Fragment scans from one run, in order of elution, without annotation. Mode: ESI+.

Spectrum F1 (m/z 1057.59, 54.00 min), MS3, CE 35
BEGIN PEAKS
> [425.0855,182]
> [453.3649,184]
> [455.2142,106]
> [473.4152,92]
> [566.5769,272]
> [583.5073,220]
> [585.1050,58]
> [585.7737,87]
> [716.3358,93]
> [794.5916,66]
> [809.6504,83]
> [880.0724,77]
> [880.7249,113]
> [908.4733,999]
> [928.3102,52]
> [960.4430,71]
> [1039.4010,162]
> [1040.6940,110]
END PEAKS

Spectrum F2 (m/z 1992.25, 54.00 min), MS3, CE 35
BEGIN PEAKS
> [1848.9148,164]
> [1871.4944,54]
> [1892.3708,47]
> [1893.2424,57]
> [1899.6965,201]
> [1909.7527,53]
> [1910.8289,75]
> [1928.8259,140]
> [1936.1545,103]
> [1959.2532,329]
> [1961.9226,545]
> [1965.7151,106]
> [1974.3984,134]
> [1975.9062,170]
> [1978.8064,999]
> [1983.2449,83]
> [1987.4856,491]
> [1989.2827,52]
END PEAKS

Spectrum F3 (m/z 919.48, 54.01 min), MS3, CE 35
BEGIN PEAKS
> [727.0734,364]
> [809.3491,999]
> [908.6974,412]
END PEAKS

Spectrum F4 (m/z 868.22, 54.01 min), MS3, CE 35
BEGIN PEAKS
> [436.5095,113]
> [471.4364,92]
> [506.9421,69]
> [507.5977,113]
> [570.3076,58]
> [581.4382,75]
> [615.0640,135]
> [631.9365,81]
> [716.1978,109]
> [728.4260,116]
> [737.1786,999]
> [830.0090,111]
> [843.6262,157]
> [853.7697,157]
END PEAKS

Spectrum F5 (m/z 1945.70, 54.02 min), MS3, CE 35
BEGIN PEAKS
> [1707.0017,90]
> [1760.5107,153]
> [1784.2837,115]
> [1827.3755,152]
> [1855.1975,126]
> [1859.1968,201]
> [1860.6680,174]
> [1891.9719,299]
> [1903.9707,204]
> [1914.4895,93]
> [1923.0222,245]
> [1926.4180,316]
> [1927.7742,158]
> [1929.7651,366]
> [1933.9243,202]
> [1936.1860,86]
> [1937.4358,999]
> [1944.1062,197]
END PEAKS

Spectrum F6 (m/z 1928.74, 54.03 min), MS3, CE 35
BEGIN PEAKS
> [647.5960,100]
> [1695.8748,49]
> [1767.6392,49]
> [1791.9492,163]
> [1823.5544,99]
> [1850.6218,117]
> [1853.8625,262]
> [1878.0308,78]
> [1881.8154,124]
> [1885.0972,457]
> [1903.3069,226]
> [1905.4514,48]
> [1908.7849,892]
> [1915.9775,86]
> [1921.8245,86]
> [1923.6892,999]
> [1925.3535,68]
> [1926.4939,74]
END PEAKS

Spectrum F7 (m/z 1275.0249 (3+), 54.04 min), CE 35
BEGIN PEAKS
> [1032.5173,170]
> [1057.5927,551]
> [1058.5593,330]
> [1225.8457,191]
> [1384.0490,796]
> [1384.7577,302]
> [1734.8732,270]
> [1735.8528,296]
> [1943.5338,277]
> [1947.6385,281]
> [1960.1930,824]
> [1972.8167,496]
> [1976.6774,216]
> [1978.9857,480]
> [1980.5531,160]
> [1991.0946,684]
> [1998.0292,327]
> [1998.8236,999]
END PEAKS

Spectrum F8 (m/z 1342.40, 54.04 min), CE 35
BEGIN PEAKS
> [751.2045,511]
> [821.0983,504]
> [886.1006,580]
> [1047.5613,509]
> [1114.6344,671]
> [1167.7729,999]
> [1209.7894,791]
> [1243.3937,382]
> [1245.9761,219]
> [1324.0161,871]
END PEAKS

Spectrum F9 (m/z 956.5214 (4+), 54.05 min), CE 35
BEGIN PEAKS
> [868.1562,999]
> [919.4613,877]
> [923.1143,763]
> [1032.7156,245]
> [1057.3938,507]
> [1058.5127,167]
> [1384.4166,121]
> [1850.4635,140]
> [1932.3092,335]
> [1936.5266,119]
> [1963.5100,184]
> [1966.4059,266]
> [1969.0919,219]
> [1972.8625,175]
> [1978.7374,275]
> [1990.8527,140]
> [1996.1990,502]
> [1999.4379,214]
END PEAKS

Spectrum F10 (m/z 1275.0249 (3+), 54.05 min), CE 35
BEGIN PEAKS
> [1852.2892,75]
> [1880.3260,999]
> [1911.2781,90]
> [1917.0812,77]
> [1918.0631,70]
> [1928.2545,76]
> [1955.6107,77]
> [1957.9176,980]
> [1960.3717,97]
> [1961.9333,545]
> [1963.1718,153]
> [1966.2003,124]
> [1967.1702,227]
> [1970.6290,85]
> [1986.6702,219]
> [1989.1193,110]
> [1991.2653,127]
> [1995.5321,233]
END PEAKS

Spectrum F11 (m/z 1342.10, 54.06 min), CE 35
BEGIN PEAKS
> [759.5635,610]
> [1131.3195,609]
> [1167.8105,999]
> [1169.1201,544]
> [1324.5732,214]
END PEAKS

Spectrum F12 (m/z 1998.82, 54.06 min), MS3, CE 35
BEGIN PEAKS
> [1820.1929,331]
> [1843.6025,655]
> [1861.9792,147]
> [1890.2012,217]
> [1893.1155,257]
> [1919.4001,171]
> [1937.4036,330]
> [1939.9524,459]
> [1942.8955,999]
> [1957.7551,251]
> [1962.5447,639]
> [1973.5598,160]
> [1983.4668,191]
> [1987.0833,638]
> [1990.6150,372]
> [1991.6919,662]
> [1993.2517,251]
> [1996.4954,433]
END PEAKS

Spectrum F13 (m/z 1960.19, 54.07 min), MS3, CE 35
BEGIN PEAKS
> [1801.5911,94]
> [1804.7568,78]
> [1827.1885,225]
> [1877.1045,54]
> [1877.7654,155]
> [1883.0723,999]
> [1902.6577,56]
> [1906.1399,143]
> [1914.1299,177]
> [1918.8831,417]
> [1929.5493,106]
> [1936.8989,69]
> [1942.3342,40]
> [1943.6865,276]
> [1947.9368,206]
> [1948.9873,60]
> [1955.8899,110]
> [1957.9917,187]
END PEAKS

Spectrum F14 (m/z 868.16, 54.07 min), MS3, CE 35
BEGIN PEAKS
> [426.5954,163]
> [506.9003,161]
> [609.4155,999]
> [615.4725,332]
> [625.3969,126]
> [688.4323,323]
> [704.2853,289]
> [708.6929,259]
> [716.5868,124]
> [723.3030,157]
> [737.1284,830]
> [751.4064,362]
> [811.4788,305]
> [818.5759,163]
> [819.3159,326]
> [836.3862,249]
> [843.7536,218]
> [846.5155,134]
END PEAKS

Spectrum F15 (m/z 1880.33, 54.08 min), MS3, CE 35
BEGIN PEAKS
> [990.1306,393]
> [1570.7632,78]
> [1712.6805,130]
> [1760.0023,179]
> [1785.6882,99]
> [1821.5299,999]
> [1826.9196,721]
> [1830.2587,168]
> [1834.5271,170]
> [1843.9912,175]
> [1844.6244,94]
> [1847.1777,271]
> [1848.6823,158]
> [1852.8553,170]
> [1858.6504,76]
> [1870.3378,332]
> [1874.9529,105]
> [1877.5602,255]
END PEAKS

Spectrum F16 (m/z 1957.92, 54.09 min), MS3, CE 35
BEGIN PEAKS
> [1709.5312,150]
> [1755.7927,125]
> [1787.9419,149]
> [1810.8140,82]
> [1818.2593,268]
> [1822.2266,83]
> [1860.1855,318]
> [1862.6521,81]
> [1887.4097,111]
> [1889.3865,90]
> [1896.8889,667]
> [1910.6304,160]
> [1918.8108,714]
> [1920.2632,999]
> [1934.4294,998]
> [1942.9224,128]
> [1953.6760,318]
> [1954.6233,230]
END PEAKS

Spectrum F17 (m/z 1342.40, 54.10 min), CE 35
BEGIN PEAKS
> [457.4577,403]
> [576.3163,419]
> [712.4683,679]
> [818.6375,288]
> [855.5608,326]
> [861.3810,506]
> [889.6780,779]
> [1020.5590,414]
> [1022.1051,393]
> [1079.7710,353]
> [1110.5626,275]
> [1167.7987,617]
> [1174.9797,322]
> [1227.5876,999]
> [1243.2677,385]
> [1296.6443,983]
> [1319.7162,621]
> [1324.9866,480]
END PEAKS

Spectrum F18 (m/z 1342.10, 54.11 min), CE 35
BEGIN PEAKS
> [583.2147,839]
> [620.8562,621]
> [627.1189,238]
> [733.3695,562]
> [758.1203,221]
> [759.3077,171]
> [770.7109,470]
> [847.4073,319]
> [985.5707,571]
> [1004.6981,152]
> [1043.6877,306]
> [1067.0824,138]
> [1074.7449,153]
> [1080.7640,315]
> [1097.3137,999]
> [1272.5583,191]
> [1323.5452,553]
END PEAKS

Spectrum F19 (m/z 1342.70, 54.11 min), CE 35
BEGIN PEAKS
> [382.3069,187]
> [688.7059,221]
> [872.3895,253]
> [962.3823,238]
> [971.5754,301]
> [973.7362,304]
> [1079.2708,310]
> [1098.8723,999]
> [1131.7369,179]
> [1167.6492,249]
> [1183.5072,270]
> [1195.6185,232]
> [1196.4960,318]
> [1225.9178,337]
> [1243.8784,261]
> [1307.5968,243]
> [1323.6290,182]
> [1325.1198,351]
END PEAKS

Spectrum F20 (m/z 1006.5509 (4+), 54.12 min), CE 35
BEGIN PEAKS
> [968.1631,477]
> [969.3234,349]
> [989.5635,545]
> [1057.4663,207]
> [1832.8201,419]
> [1888.7014,231]
> [1932.7577,921]
> [1940.4978,288]
> [1945.3450,494]
> [1948.6692,581]
> [1953.4006,481]
> [1970.1852,832]
> [1975.5702,501]
> [1976.4955,390]
> [1982.2000,684]
> [1984.0652,999]
> [1993.5602,181]
> [1998.2981,762]
END PEAKS

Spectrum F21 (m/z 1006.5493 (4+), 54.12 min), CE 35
BEGIN PEAKS
> [1907.0238,374]
> [1911.9495,41]
> [1920.7253,53]
> [1926.1282,350]
> [1942.2469,95]
> [1945.7794,58]
> [1972.2977,224]
> [1973.9493,203]
> [1974.7628,40]
> [1992.5497,999]
> [1994.8572,56]
END PEAKS

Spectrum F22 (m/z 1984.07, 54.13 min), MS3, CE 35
BEGIN PEAKS
> [1857.4954,119]
> [1867.7329,222]
> [1871.0630,403]
> [1910.9773,97]
> [1925.5574,108]
> [1928.7136,999]
> [1934.0708,386]
> [1941.2576,273]
> [1952.6851,482]
> [1960.3928,892]
> [1961.4443,115]
> [1964.1345,222]
> [1967.1628,83]
> [1972.6699,540]
> [1979.4951,179]
> [1980.5349,105]
> [1981.3088,70]
> [1981.9519,174]
END PEAKS

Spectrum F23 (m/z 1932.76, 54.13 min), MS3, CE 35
BEGIN PEAKS
> [1686.7275,221]
> [1715.0039,159]
> [1730.1167,380]
> [1783.7075,338]
> [1795.4265,161]
> [1796.2402,165]
> [1823.2214,206]
> [1838.0518,197]
> [1858.7886,162]
> [1876.3228,323]
> [1890.6870,215]
> [1891.4377,343]
> [1894.5356,343]
> [1895.2351,742]
> [1909.2825,892]
> [1917.4319,999]
> [1924.2747,90]
> [1928.0515,171]
END PEAKS

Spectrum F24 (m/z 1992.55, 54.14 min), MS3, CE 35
BEGIN PEAKS
> [1852.2480,72]
> [1918.9456,103]
> [1950.1057,832]
> [1952.9543,44]
> [1965.6697,133]
> [1968.7998,103]
> [1972.8608,50]
> [1975.8052,999]
> [1980.2520,80]
> [1985.2917,76]
> [1989.3337,76]
END PEAKS

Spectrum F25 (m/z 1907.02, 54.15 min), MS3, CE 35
BEGIN PEAKS
> [847.8107,77]
> [1145.6056,99]
> [1759.7488,89]
> [1813.9153,43]
> [1817.0178,70]
> [1839.3765,271]
> [1843.3091,953]
> [1846.9280,101]
> [1865.9812,999]
> [1878.2649,64]
> [1879.0874,94]
> [1884.9314,82]
> [1889.5872,588]
> [1892.7263,437]
> [1898.7502,43]
> [1899.9011,49]
> [1904.0117,77]
END PEAKS

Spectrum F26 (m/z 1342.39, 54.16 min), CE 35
BEGIN PEAKS
> [427.7295,326]
> [593.6090,999]
> [765.2706,153]
> [810.1836,280]
> [859.5614,412]
> [918.8962,415]
> [1011.3191,153]
> [1116.9973,429]
> [1221.8254,222]
> [1229.9858,424]
> [1244.8440,225]
> [1295.8978,577]
> [1300.6772,289]
> [1313.8049,259]
> [1324.8770,487]
> [1325.8728,399]
END PEAKS

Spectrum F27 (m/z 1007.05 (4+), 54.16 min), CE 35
BEGIN PEAKS
> [989.6976,107]
> [1922.3810,127]
> [1926.5706,190]
> [1930.3246,130]
> [1934.6927,293]
> [1937.1552,118]
> [1960.6085,204]
> [1973.9098,154]
> [1974.6970,999]
> [1976.8824,134]
> [1978.4386,337]
> [1982.7937,139]
> [1987.0579,385]
> [1988.5265,251]
> [1993.1349,276]
> [1995.6500,437]
> [1997.2948,106]
> [1998.8376,186]
END PEAKS

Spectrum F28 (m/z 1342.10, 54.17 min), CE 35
BEGIN PEAKS
> [609.3182,227]
> [645.4209,300]
> [728.7871,250]
> [856.3535,358]
> [971.6692,428]
> [998.2252,332]
> [999.4277,346]
> [1061.2899,239]
> [1097.5859,323]
> [1178.5433,269]
> [1192.5042,193]
> [1209.5806,258]
> [1212.8513,534]
> [1244.2458,769]
> [1306.9355,742]
> [1313.6750,367]
> [1319.1836,586]
> [1324.5222,999]
END PEAKS

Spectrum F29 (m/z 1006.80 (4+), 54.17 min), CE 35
BEGIN PEAKS
> [1877.9745,58]
> [1889.7736,45]
> [1902.2836,88]
> [1911.5414,45]
> [1921.2223,57]
> [1923.1715,211]
> [1943.6217,69]
> [1955.5065,85]
> [1960.9548,130]
> [1966.3669,51]
> [1968.1036,70]
> [1979.7131,132]
> [1987.6888,45]
> [1988.8253,154]
> [1991.4823,291]
> [1994.2167,42]
> [1996.9310,999]
> [1999.7919,144]
END PEAKS

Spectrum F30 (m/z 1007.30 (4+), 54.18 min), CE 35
BEGIN PEAKS
> [1845.0228,62]
> [1860.5745,79]
> [1888.6503,132]
> [1890.1962,58]
> [1931.8539,999]
> [1937.5378,257]
> [1938.3002,56]
> [1946.3947,64]
> [1966.7299,61]
> [1971.0404,161]
> [1973.3235,90]
> [1974.0461,78]
> [1982.5387,206]
> [1983.3986,78]
> [1989.4270,183]
> [1990.2263,443]
> [1991.4631,59]
> [1998.8733,155]
END PEAKS

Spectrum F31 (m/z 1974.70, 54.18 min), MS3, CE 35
BEGIN PEAKS
> [1919.7720,174]
> [1935.3396,175]
> [1945.6658,42]
> [1947.8928,41]
> [1949.7390,48]
> [1956.1345,41]
> [1957.8533,47]
> [1959.7117,45]
> [1965.2190,66]
> [1966.9617,40]
> [1968.9307,71]
> [1971.5857,436]
> [1972.7922,999]
END PEAKS

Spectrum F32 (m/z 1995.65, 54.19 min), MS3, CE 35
BEGIN PEAKS
> [1742.5020,145]
> [1806.0896,82]
> [1890.2725,69]
> [1896.2305,122]
> [1919.1328,78]
> [1947.6462,110]
> [1954.4192,105]
> [1956.6462,272]
> [1957.6223,130]
> [1959.4685,83]
> [1965.8804,271]
> [1972.3899,203]
> [1974.1443,633]
> [1974.9883,111]
> [1977.6223,999]
> [1987.7319,757]
> [1991.5369,552]
> [1992.9412,70]
END PEAKS

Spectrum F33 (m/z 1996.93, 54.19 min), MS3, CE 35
BEGIN PEAKS
> [1852.6450,373]
> [1912.1687,469]
> [1926.8042,312]
> [1928.0198,302]
> [1933.0066,139]
> [1935.8286,749]
> [1939.3562,700]
> [1940.9524,999]
> [1949.6082,165]
> [1954.9534,200]
> [1965.5208,618]
> [1970.6082,892]
> [1971.4160,175]
> [1975.7598,397]
> [1982.2688,322]
> [1985.5115,369]
> [1992.4387,292]
> [1995.1331,137]
END PEAKS

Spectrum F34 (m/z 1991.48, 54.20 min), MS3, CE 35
BEGIN PEAKS
> [1838.4956,178]
> [1906.6689,423]
> [1910.0781,185]
> [1922.6614,999]
> [1931.5500,290]
> [1934.4570,114]
> [1944.0193,229]
> [1958.7131,273]
> [1965.5303,152]
> [1967.8904,379]
> [1968.9304,92]
> [1971.9661,174]
> [1972.5928,97]
> [1976.7039,413]
> [1981.1794,186]
> [1984.2717,327]
> [1988.9314,328]
> [1989.8865,157]
END PEAKS

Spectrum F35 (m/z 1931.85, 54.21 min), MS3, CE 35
BEGIN PEAKS
> [1798.8513,94]
> [1827.0000,163]
> [1833.2136,130]
> [1834.2480,91]
> [1845.8928,73]
> [1858.4104,63]
> [1868.8083,83]
> [1874.2251,59]
> [1889.6528,117]
> [1899.1809,746]
> [1905.6887,346]
> [1906.6951,77]
> [1908.5720,66]
> [1915.9163,980]
> [1918.5847,183]
> [1921.4556,71]
> [1923.7385,999]
> [1927.8613,182]
END PEAKS

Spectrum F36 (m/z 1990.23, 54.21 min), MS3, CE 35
BEGIN PEAKS
> [1923.6208,42]
> [1924.6980,49]
> [1954.0125,95]
> [1955.3154,231]
> [1956.1863,943]
> [1971.2688,238]
> [1974.3020,162]
> [1978.3501,490]
> [1979.6086,74]
> [1980.4104,259]
> [1983.2112,999]
> [1984.7722,70]
> [1987.3210,516]
END PEAKS

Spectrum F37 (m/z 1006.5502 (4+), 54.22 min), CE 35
BEGIN PEAKS
> [583.4479,305]
> [935.4082,186]
> [989.4583,318]
> [990.6985,162]
> [1889.7699,334]
> [1917.1121,235]
> [1919.6959,423]
> [1927.8273,331]
> [1931.9757,157]
> [1957.3241,159]
> [1961.0378,174]
> [1980.1564,247]
> [1989.7458,344]
> [1990.6129,999]
> [1992.5774,495]
> [1993.6976,455]
> [1996.8986,619]
> [1997.5291,212]
END PEAKS

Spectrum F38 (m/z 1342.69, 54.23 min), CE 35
BEGIN PEAKS
> [391.3127,437]
> [730.5790,146]
> [737.3772,203]
> [739.1927,191]
> [765.3615,230]
> [864.9431,658]
> [944.5680,246]
> [960.2539,201]
> [1132.4707,256]
> [1145.6376,165]
> [1168.8879,243]
> [1178.1281,172]
> [1244.6852,160]
> [1297.7299,231]
> [1305.1355,355]
> [1315.0161,454]
> [1323.4827,158]
> [1324.7803,999]
END PEAKS

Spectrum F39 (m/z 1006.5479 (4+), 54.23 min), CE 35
BEGIN PEAKS
> [990.5251,80]
> [1852.9640,108]
> [1869.7548,55]
> [1880.8820,73]
> [1900.7089,55]
> [1910.4550,920]
> [1919.2556,41]
> [1922.6648,51]
> [1961.4113,182]
> [1965.6022,66]
> [1977.8829,83]
> [1980.5890,103]
> [1986.0437,151]
> [1988.5940,999]
> [1991.4388,67]
> [1993.0079,306]
> [1994.2992,42]
> [1999.1052,521]
END PEAKS

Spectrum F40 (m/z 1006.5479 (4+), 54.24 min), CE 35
BEGIN PEAKS
> [1826.5973,276]
> [1854.8265,107]
> [1881.3668,327]
> [1893.0295,194]
> [1926.8137,157]
> [1928.6624,123]
> [1931.9474,108]
> [1934.4583,252]
> [1958.7756,690]
> [1963.2111,338]
> [1968.1346,99]
> [1978.1188,243]
> [1983.7692,123]
> [1987.9474,341]
> [1993.6625,96]
> [1994.9594,833]
> [1995.7916,999]
> [1997.6251,444]
END PEAKS

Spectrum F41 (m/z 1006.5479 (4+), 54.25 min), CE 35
BEGIN PEAKS
> [969.7725,102]
> [1899.5461,66]
> [1911.7841,97]
> [1922.8590,355]
> [1923.8597,999]
> [1940.9716,87]
> [1947.4847,58]
> [1953.6238,167]
> [1968.7249,88]
> [1973.4939,67]
> [1981.5460,125]
> [1982.2277,132]
> [1984.0115,694]
> [1986.1583,162]
> [1991.3313,150]
> [1992.5184,71]
> [1993.8367,440]
> [1999.3927,304]
END PEAKS

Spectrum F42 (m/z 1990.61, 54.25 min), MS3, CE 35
BEGIN PEAKS
> [1859.2236,104]
> [1875.7761,261]
> [1903.4348,169]
> [1904.5300,381]
> [1906.9236,125]
> [1910.5852,495]
> [1917.1428,115]
> [1919.3386,369]
> [1926.6594,137]
> [1933.3552,633]
> [1947.5359,215]
> [1948.1423,109]
> [1953.4890,287]
> [1966.0142,195]
> [1976.7522,411]
> [1982.6401,999]
> [1983.7319,136]
> [1985.2698,267]
END PEAKS

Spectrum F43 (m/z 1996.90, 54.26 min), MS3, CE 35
BEGIN PEAKS
> [1664.7922,50]
> [1813.1687,73]
> [1844.6694,83]
> [1876.0830,143]
> [1901.5828,747]
> [1912.9949,122]
> [1922.3767,160]
> [1949.3706,119]
> [1955.5410,74]
> [1958.1370,66]
> [1962.7312,52]
> [1968.3518,59]
> [1975.6951,257]
> [1983.2441,218]
> [1985.5369,100]
> [1986.9958,999]
> [1989.3901,115]
> [1995.3955,187]
END PEAKS

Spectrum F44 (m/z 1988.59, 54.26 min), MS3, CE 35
BEGIN PEAKS
> [1896.4851,79]
> [1920.0061,294]
> [1936.3071,61]
> [1939.9690,144]
> [1945.9976,484]
> [1947.4312,107]
> [1948.2126,73]
> [1951.2942,390]
> [1955.7832,370]
> [1963.5981,43]
> [1975.6343,89]
> [1976.4324,87]
> [1978.1702,387]
> [1983.2727,199]
> [1986.4548,999]
END PEAKS

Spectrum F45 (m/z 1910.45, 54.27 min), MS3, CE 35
BEGIN PEAKS
> [827.8220,200]
> [1700.3054,106]
> [1734.6045,213]
> [1775.1614,999]
> [1798.0630,104]
> [1821.4761,393]
> [1844.3752,107]
> [1852.5452,92]
> [1854.7429,721]
> [1858.6250,66]
> [1859.6904,360]
> [1867.9695,166]
> [1870.1899,257]
> [1883.7332,442]
> [1885.7192,129]
> [1886.9250,80]
> [1888.6521,121]
> [1904.5603,108]
END PEAKS

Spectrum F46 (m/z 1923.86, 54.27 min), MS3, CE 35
BEGIN PEAKS
> [1671.0410,55]
> [1860.3103,87]
> [1862.0190,114]
> [1870.1677,999]
> [1899.4944,724]
> [1900.4182,102]
> [1905.6760,345]
END PEAKS

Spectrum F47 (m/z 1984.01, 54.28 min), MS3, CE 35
BEGIN PEAKS
> [1870.0173,65]
> [1882.9697,80]
> [1894.4919,79]
> [1899.9451,72]
> [1911.8101,62]
> [1913.9651,231]
> [1932.2444,132]
> [1939.6750,148]
> [1941.3213,121]
> [1954.0032,130]
> [1959.7344,359]
> [1966.1775,457]
> [1967.6384,296]
> [1969.5913,81]
> [1971.3704,298]
> [1974.4858,330]
> [1977.4124,211]
> [1979.2991,999]
END PEAKS

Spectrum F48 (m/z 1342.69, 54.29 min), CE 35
BEGIN PEAKS
> [576.2679,650]
> [595.9082,682]
> [716.2992,548]
> [723.1603,648]
> [731.7424,489]
> [834.5297,537]
> [889.5574,656]
> [965.5999,499]
> [1047.6919,499]
> [1098.5208,991]
> [1114.2534,565]
> [1140.5173,717]
> [1210.5637,999]
> [1281.4712,859]
> [1298.8618,695]
> [1307.8579,669]
> [1314.8804,642]
> [1325.7474,492]
END PEAKS

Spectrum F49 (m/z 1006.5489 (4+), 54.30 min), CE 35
BEGIN PEAKS
> [583.5208,110]
> [1887.1560,118]
> [1911.6676,999]
> [1916.6930,169]
> [1917.4779,153]
> [1927.5997,174]
> [1929.8181,83]
> [1945.8031,122]
> [1956.2170,138]
> [1964.1454,120]
> [1965.2249,233]
> [1973.8749,86]
> [1980.5579,72]
> [1985.0554,319]
> [1990.0021,201]
> [1994.2904,134]
> [1997.2457,146]
> [1999.7229,140]
END PEAKS

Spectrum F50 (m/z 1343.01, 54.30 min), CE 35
BEGIN PEAKS
> [394.6888,159]
> [550.4310,150]
> [592.3887,149]
> [767.9453,355]
> [919.2637,302]
> [985.0164,283]
> [1009.6469,207]
> [1082.8817,142]
> [1097.7717,139]
> [1098.9091,342]
> [1100.4620,281]
> [1243.8765,365]
> [1244.8640,184]
> [1314.5459,999]
> [1317.8298,369]
> [1324.7346,466]
> [1325.7577,783]
> [1328.5598,372]
END PEAKS

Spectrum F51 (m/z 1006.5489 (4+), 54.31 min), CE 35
BEGIN PEAKS
> [1823.9198,169]
> [1893.8586,406]
> [1900.3241,114]
> [1907.2146,182]
> [1913.7795,202]
> [1915.9547,103]
> [1942.2336,110]
> [1942.8448,863]
> [1948.5554,100]
> [1952.0529,168]
> [1973.8728,692]
> [1977.9230,99]
> [1981.6443,202]
> [1983.7834,999]
> [1991.6677,523]
> [1994.1993,171]
> [1994.8840,122]
> [1999.5583,198]
END PEAKS

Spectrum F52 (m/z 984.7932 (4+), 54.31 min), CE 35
BEGIN PEAKS
> [478.4881,109]
> [577.4460,122]
> [722.4907,148]
> [740.4506,266]
> [821.3367,109]
> [956.4379,421]
> [957.6924,138]
> [966.6052,102]
> [1875.0736,112]
> [1891.7413,258]
> [1928.4733,165]
> [1943.1052,999]
> [1949.7131,135]
> [1967.1492,572]
> [1969.8344,107]
> [1971.7030,137]
> [1979.0090,490]
> [1989.8380,367]
END PEAKS

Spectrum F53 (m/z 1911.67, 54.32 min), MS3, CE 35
BEGIN PEAKS
> [1786.2664,57]
> [1823.7285,107]
> [1830.5349,63]
> [1838.1211,141]
> [1862.8501,51]
> [1871.2261,53]
> [1878.8967,45]
> [1885.3896,47]
> [1895.3396,53]
> [1897.1516,946]
> [1906.1812,70]
> [1909.4536,999]
END PEAKS

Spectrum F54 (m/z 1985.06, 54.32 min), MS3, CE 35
BEGIN PEAKS
> [1820.3420,69]
> [1855.8757,77]
> [1910.2805,60]
> [1938.2332,49]
> [1948.0095,999]
> [1961.1052,163]
> [1965.1072,364]
> [1970.5457,191]
> [1972.6379,114]
> [1976.5325,128]
> [1980.7695,114]
END PEAKS

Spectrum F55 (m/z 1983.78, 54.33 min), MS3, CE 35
BEGIN PEAKS
> [1696.3389,138]
> [1807.7861,490]
> [1878.1423,167]
> [1883.2188,88]
> [1915.4299,161]
> [1923.0166,660]
> [1924.0090,234]
> [1926.8950,109]
> [1929.8730,92]
> [1935.6804,409]
> [1937.9597,155]
> [1941.9062,999]
> [1944.3665,444]
> [1951.9285,499]
> [1955.5793,174]
> [1962.8000,368]
> [1974.8967,509]
> [1980.3865,643]
END PEAKS

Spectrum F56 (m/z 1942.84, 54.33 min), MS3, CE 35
BEGIN PEAKS
> [602.6748,55]
> [1739.6904,67]
> [1768.6479,80]
> [1794.4558,54]
> [1807.8401,60]
> [1849.1843,71]
> [1856.1355,49]
> [1874.5149,59]
> [1889.5300,999]
> [1900.4456,67]
> [1908.0244,62]
> [1910.9922,64]
> [1923.2109,58]
> [1924.9277,259]
> [1927.2134,106]
> [1935.1711,64]
> [1937.0608,57]
> [1940.5164,98]
END PEAKS

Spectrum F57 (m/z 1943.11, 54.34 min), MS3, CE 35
BEGIN PEAKS
> [1780.7739,515]
> [1801.9248,343]
> [1810.0432,286]
> [1815.1045,436]
> [1852.4324,999]
> [1858.4902,119]
> [1869.5259,126]
> [1875.0378,140]
> [1884.0908,229]
> [1891.4929,170]
> [1898.9495,133]
> [1899.7620,290]
> [1912.3660,722]
> [1922.0618,368]
> [1929.4675,773]
> [1937.3933,450]
> [1938.8596,589]
> [1943.1206,156]
END PEAKS

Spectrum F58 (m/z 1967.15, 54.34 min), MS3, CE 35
BEGIN PEAKS
> [1730.4119,71]
> [1813.1340,42]
> [1832.8140,61]
> [1883.7568,45]
> [1897.5554,87]
> [1911.2742,77]
> [1914.9302,561]
> [1931.9041,46]
> [1935.2090,55]
> [1938.6799,42]
> [1950.0227,82]
> [1952.2371,45]
> [1961.0044,750]
> [1964.6436,999]
END PEAKS

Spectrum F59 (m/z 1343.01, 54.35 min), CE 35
BEGIN PEAKS
> [590.5956,352]
> [742.5309,327]
> [743.3456,526]
> [889.4653,462]
> [984.4601,400]
> [1001.8262,337]
> [1003.7588,385]
> [1098.6021,716]
> [1120.8275,709]
> [1189.3494,662]
> [1244.5613,446]
> [1271.2188,374]
> [1289.6245,841]
> [1307.9189,290]
> [1314.4700,396]
> [1324.8634,999]
> [1325.6340,699]
> [1329.7078,374]
END PEAKS

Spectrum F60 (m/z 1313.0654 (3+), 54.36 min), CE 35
BEGIN PEAKS
> [682.4645,64]
> [1138.4222,60]
> [1913.1527,82]
> [1916.7443,185]
> [1928.2233,129]
> [1940.4065,245]
> [1944.2205,162]
> [1956.3292,190]
> [1957.5295,340]
> [1959.1877,251]
> [1972.6541,772]
> [1974.3910,999]
> [1975.1588,834]
> [1980.4174,118]
> [1984.3250,112]
> [1990.6097,123]
> [1995.6609,126]
> [1996.8679,232]
END PEAKS

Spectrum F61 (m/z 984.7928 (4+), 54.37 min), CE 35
BEGIN PEAKS
> [577.4720,368]
> [722.4153,412]
> [740.4395,881]
> [956.6575,999]
> [957.7688,606]
> [966.5829,247]
> [1892.6399,321]
> [1901.9686,444]
> [1928.4952,412]
> [1935.7101,506]
> [1958.3793,660]
> [1974.6384,369]
> [1981.6705,536]
> [1988.9528,386]
> [1993.6039,296]
> [1994.3630,391]
> [1997.3143,405]
> [1999.2743,299]
END PEAKS

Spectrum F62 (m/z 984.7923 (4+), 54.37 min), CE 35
BEGIN PEAKS
> [478.4312,216]
> [577.5844,307]
> [609.5367,281]
> [712.4116,119]
> [722.4061,227]
> [740.4070,999]
> [821.4674,220]
> [885.4642,140]
> [939.6123,127]
> [956.5281,959]
> [957.7007,138]
> [966.6971,417]
> [1922.9109,121]
> [1933.9597,372]
> [1945.0504,128]
> [1969.0930,228]
> [1987.9104,512]
> [1992.5082,630]
END PEAKS

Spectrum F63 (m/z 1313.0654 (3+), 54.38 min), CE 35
BEGIN PEAKS
> [1868.9166,95]
> [1892.7992,419]
> [1902.4895,91]
> [1918.5428,145]
> [1936.8284,205]
> [1956.6903,114]
> [1958.4618,128]
> [1963.1062,124]
> [1964.4641,133]
> [1975.4587,143]
> [1979.9139,999]
> [1983.5739,175]
> [1987.1302,545]
> [1989.2670,190]
> [1990.8806,140]
> [1993.3038,314]
> [1994.3425,191]
> [1996.1794,273]
END PEAKS

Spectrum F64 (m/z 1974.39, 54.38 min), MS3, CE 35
BEGIN PEAKS
> [1846.6484,257]
> [1870.6892,192]
> [1878.3972,119]
> [1890.6382,851]
> [1895.7820,113]
> [1908.3826,999]
> [1912.7322,96]
> [1928.5842,566]
> [1934.5198,524]
> [1938.3689,95]
> [1939.4924,164]
> [1941.7339,133]
> [1943.6853,59]
> [1950.4119,266]
> [1954.7637,430]
> [1955.7385,77]
> [1959.8262,347]
> [1967.5706,70]
END PEAKS

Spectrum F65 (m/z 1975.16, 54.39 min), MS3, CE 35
BEGIN PEAKS
> [1781.3164,105]
> [1834.5730,83]
> [1845.7708,75]
> [1885.2395,321]
> [1890.9412,86]
> [1901.0747,119]
> [1907.9993,419]
> [1909.5308,327]
> [1930.7307,373]
> [1931.9392,999]
> [1933.8225,82]
> [1940.2419,233]
> [1944.5713,121]
> [1958.8145,120]
> [1965.3296,74]
> [1968.7000,71]
> [1970.3701,246]
> [1971.1165,625]
END PEAKS

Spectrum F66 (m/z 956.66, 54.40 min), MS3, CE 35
BEGIN PEAKS
> [337.4197,69]
> [363.1921,69]
> [365.3080,73]
> [467.1802,105]
> [495.2089,71]
> [643.4186,74]
> [660.8535,71]
> [679.6978,175]
> [740.2511,134]
> [821.5562,168]
> [826.3558,54]
> [842.5362,362]
> [885.2431,111]
> [911.6478,52]
> [929.1396,47]
> [939.3771,999]
END PEAKS

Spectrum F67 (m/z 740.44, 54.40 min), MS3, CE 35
BEGIN PEAKS
> [337.0756,90]
> [353.2130,103]
> [364.8734,130]
> [434.9810,114]
> [450.5089,86]
> [478.7408,245]
> [528.5645,56]
> [577.3314,56]
> [596.2616,156]
> [623.4464,65]
> [641.2791,215]
> [651.6426,127]
> [695.1169,225]
> [695.8356,86]
> [712.4942,999]
> [722.2740,144]
END PEAKS

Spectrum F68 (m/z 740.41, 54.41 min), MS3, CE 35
BEGIN PEAKS
> [337.5264,113]
> [389.4208,41]
> [395.2540,134]
> [450.7493,143]
> [455.3408,63]
> [478.6452,394]
> [528.3535,174]
> [549.7731,66]
> [577.6888,475]
> [596.6116,435]
> [627.3388,166]
> [641.5044,133]
> [643.5298,54]
> [651.2388,81]
> [662.9424,69]
> [695.5307,154]
> [712.4018,999]
> [722.4756,535]
END PEAKS

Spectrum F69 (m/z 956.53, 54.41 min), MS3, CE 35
BEGIN PEAKS
> [336.9994,192]
> [467.4457,220]
> [495.4810,507]
> [577.3270,407]
> [594.5843,349]
> [620.2134,260]
> [694.5724,185]
> [717.5019,175]
> [740.4232,600]
> [769.0136,246]
> [774.6367,360]
> [821.5603,629]
> [840.5963,563]
> [842.6440,645]
> [843.4245,193]
> [885.2920,755]
> [911.4706,388]
> [939.6030,999]
END PEAKS

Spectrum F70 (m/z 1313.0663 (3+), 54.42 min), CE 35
BEGIN PEAKS
> [1138.6083,82]
> [1911.8099,88]
> [1915.6276,52]
> [1932.0192,206]
> [1936.4191,297]
> [1952.5164,159]
> [1961.1379,81]
> [1963.6404,454]
> [1967.3879,46]
> [1969.4329,539]
> [1977.7184,999]
> [1987.0675,750]
> [1988.0969,923]
> [1991.0033,44]
> [1994.4547,779]
END PEAKS

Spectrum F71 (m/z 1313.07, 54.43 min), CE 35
BEGIN PEAKS
> [568.3155,105]
> [583.4073,200]
> [682.3217,218]
> [779.9086,89]
> [823.3890,106]
> [890.0840,164]
> [953.5895,272]
> [999.4283,77]
> [1007.5262,442]
> [1016.9558,110]
> [1087.8324,68]
> [1116.1511,88]
> [1138.5273,999]
> [1195.5934,88]
> [1252.2932,97]
> [1268.1650,159]
> [1270.4941,259]
> [1294.7363,120]
END PEAKS

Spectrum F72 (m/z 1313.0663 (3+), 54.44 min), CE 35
BEGIN PEAKS
> [1715.6454,116]
> [1825.2264,70]
> [1831.0214,242]
> [1916.8934,190]
> [1926.5150,85]
> [1940.1627,70]
> [1941.9164,203]
> [1947.7977,90]
> [1956.8040,74]
> [1960.2527,379]
> [1962.8640,262]
> [1966.1244,157]
> [1976.0520,81]
> [1978.4449,461]
> [1989.6376,132]
> [1994.6907,185]
> [1997.6898,999]
> [1998.5286,71]
END PEAKS

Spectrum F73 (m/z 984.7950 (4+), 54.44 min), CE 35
BEGIN PEAKS
> [722.4645,94]
> [740.4097,240]
> [741.5265,145]
> [885.6830,105]
> [956.5637,389]
> [957.6660,94]
> [1873.3102,407]
> [1885.1824,88]
> [1932.2719,544]
> [1950.2599,215]
> [1954.4208,336]
> [1958.4576,747]
> [1961.1901,138]
> [1966.0697,132]
> [1981.9685,999]
> [1984.1078,95]
> [1987.3400,167]
> [1993.0956,520]
END PEAKS

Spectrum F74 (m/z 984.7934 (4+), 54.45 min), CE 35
BEGIN PEAKS
> [478.3828,368]
> [577.3177,282]
> [609.2036,269]
> [722.3445,345]
> [740.4818,923]
> [885.4128,284]
> [924.5062,281]
> [947.4478,311]
> [956.5391,999]
> [966.6245,228]
> [1846.0741,485]
> [1915.0304,412]
> [1944.6960,229]
> [1979.2498,632]
> [1989.0055,284]
> [1990.5466,338]
> [1992.1661,834]
> [1998.5834,333]
END PEAKS

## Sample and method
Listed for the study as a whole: food metagenome, blank sample
Mass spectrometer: LTQ-FT (Thermo Fisher Scientific)
Sample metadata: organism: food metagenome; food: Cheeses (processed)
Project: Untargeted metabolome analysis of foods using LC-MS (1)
